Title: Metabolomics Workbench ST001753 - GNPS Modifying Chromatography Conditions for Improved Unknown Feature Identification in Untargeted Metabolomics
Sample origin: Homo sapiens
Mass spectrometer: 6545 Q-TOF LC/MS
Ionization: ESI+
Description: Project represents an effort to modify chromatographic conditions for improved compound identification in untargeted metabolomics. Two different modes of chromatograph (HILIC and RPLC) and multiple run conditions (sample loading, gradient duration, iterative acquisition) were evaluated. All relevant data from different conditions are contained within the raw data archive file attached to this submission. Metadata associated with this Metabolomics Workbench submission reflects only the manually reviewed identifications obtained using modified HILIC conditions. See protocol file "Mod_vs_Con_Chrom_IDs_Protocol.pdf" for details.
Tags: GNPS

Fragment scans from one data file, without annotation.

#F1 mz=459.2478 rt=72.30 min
45.0453/1.00
107.0875/0.08
113.0575/0.07
119.0842/0.28
120.0846/0.08
135.0803/0.12
256.1390/0.05
361.0195/0.22
390.9707/0.04
441.0565/0.04
441.3261/0.05

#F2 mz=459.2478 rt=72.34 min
45.0454/1.00
69.0345/0.06
73.0306/0.16
109.0674/0.04
116.0691/0.08
119.0834/0.07
133.0648/0.11
135.0783/0.19
177.1082/0.08
184.0704/0.04
347.1819/0.03
361.0234/0.31
362.0235/0.14
379.2483/0.04
416.2158/0.04
441.7911/0.11

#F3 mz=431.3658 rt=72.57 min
45.0446/1.00
46.0477/0.30
89.0602/0.22
109.1006/0.05
119.0843/0.36
123.0387/0.03
123.1154/0.16
133.0820/0.16
135.0811/0.26
137.0346/0.33
177.1121/0.04
269.1341/0.18
275.8135/0.30
283.1715/0.18
312.2898/0.09
382.9616/0.07
388.1452/0.03

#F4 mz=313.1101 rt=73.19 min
95.0381/0.06
109.0365/0.07
137.1316/0.11
149.0239/0.04
154.0561/0.05
167.0632/0.02
178.0552/0.05
180.1086/0.10
181.0864/0.02
209.0910/0.02
223.1122/0.07
251.1118/0.05
253.1754/0.05
255.1067/0.18
271.1732/0.01
277.0940/0.02
299.7439/0.01
313.1108/1.00

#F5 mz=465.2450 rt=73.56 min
120.0805/0.73
127.0502/0.14
129.1015/0.24
147.1130/0.38
172.0721/0.65
290.8854/0.17
294.1776/0.32
319.1400/0.32
320.1355/0.17
323.9972/0.14
351.1964/0.20
374.2126/0.29
413.1716/0.17
430.2043/0.47
431.1898/0.17
448.2135/0.47
449.2151/0.17
465.2414/1.00

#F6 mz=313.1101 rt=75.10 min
113.0718/0.07
113.0919/0.02
129.0638/0.07
138.0527/0.06
142.1297/0.03
164.8745/0.09
178.0541/0.07
180.0669/0.04
181.0804/0.05
204.7747/0.03
209.0914/0.10
210.0784/0.07
210.1026/0.04
213.1116/0.13
237.0953/0.14
255.1062/0.23
297.0889/0.05
313.1099/1.00

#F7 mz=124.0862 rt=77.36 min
42.0344/1.00
69.0697/0.06
79.0527/0.05
83.0594/0.49
94.0271/0.04
106.0663/0.10
124.0853/0.61

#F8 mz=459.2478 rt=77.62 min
45.0453/1.00
119.0837/0.17
123.0406/0.10
135.0818/0.06
147.1128/0.10
148.1141/0.04
251.1221/0.10
253.0798/0.03
313.1239/0.09
313.1547/0.05
315.9478/0.05
371.1425/0.03
374.2377/0.04

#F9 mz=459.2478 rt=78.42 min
45.0453/1.00
117.0709/0.04
119.0840/0.22
135.0820/0.06
140.0375/0.06
175.1230/0.03
197.0576/0.04
248.9077/0.16
255.1192/0.05
352.9478/0.08
361.0171/0.06
417.2930/0.03

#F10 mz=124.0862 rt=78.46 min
42.0345/0.52
58.0637/0.05
66.0336/0.02
77.0374/0.02
83.0608/0.40
95.0580/0.02
106.0650/0.11
107.0611/0.15
124.0852/1.00

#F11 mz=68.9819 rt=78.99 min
41.0382/0.08
42.0346/1.00
42.0611/0.03
54.0324/0.15

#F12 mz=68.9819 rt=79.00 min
41.0381/0.38
42.0330/1.00
42.0963/0.36
42.1889/0.32
